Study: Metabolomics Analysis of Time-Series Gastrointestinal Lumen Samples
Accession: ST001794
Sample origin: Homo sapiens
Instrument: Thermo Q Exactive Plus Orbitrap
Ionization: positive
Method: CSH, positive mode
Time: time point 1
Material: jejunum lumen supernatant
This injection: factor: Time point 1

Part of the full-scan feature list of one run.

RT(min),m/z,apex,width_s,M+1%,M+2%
1.82,159.0272,7.3e4,10,-,-
1.83,477.3553,7.6e4,5,-,-
1.85,194.1183,4.1e5,99,-,-
1.86,196.1192,1.0e5,17,-,-
1.86,158.0351,9.2e4,3,-,-
1.87,214.9577,1.4e5,3,-,-
1.87,213.2282,1.4e5,3,-,-
1.87,732.5490,1.1e5,2,-,-
1.87,197.1683,9.5e4,14,-,-
1.88,214.1128,1.0e5,6,-,-
1.88,688.5227,9.5e4,3,-,-
1.89,122.0968,1.0e5,23,-,-
1.89,196.2226,7.5e4,3,-,-
1.89,644.4970,1.5e5,4,35,-
1.89,160.0319,7.4e4,4,-,-
1.90,600.4704,2.5e5,3,37,-
1.90,214.0372,2.2e5,5,-,-
1.91,372.3486,3.0e5,3,20,-
1.91,260.1521,7.2e4,6,-,-
1.92,556.4440,3.8e5,2,35,-
1.92,326.3793,3.0e5,3,27,-
1.93,512.4174,3.8e5,3,27,-
1.93,214.1192,8.7e4,3,-,-
1.93,198.1782,1.5e5,3,-,-
1.93,198.1350,7.4e4,14,-,-
1.94,468.3911,3.9e5,3,27,-
1.94,460.8697,8.7e4,4,-,-
1.94,167.0134,7.8e4,6,-,-
1.94,280.8911,7.5e4,7,-,-
1.95,424.3647,3.7e5,3,27,-
1.95,380.3385,2.0e5,2,-,-
1.95,275.2592,1.5e5,3,-,-
1.95,286.3114,1.4e5,3,-,-
1.95,336.3119,9.9e4,3,-,-
1.95,313.2150,7.9e4,4,-,-
1.95,173.0791,7.3e4,6,-,-
1.96,214.1456,5.0e5,3,-,-
1.96,320.3172,9.2e4,4,-,-
1.96,273.2223,9.2e4,2,-,-
1.96,158.0197,8.8e4,11,-,-
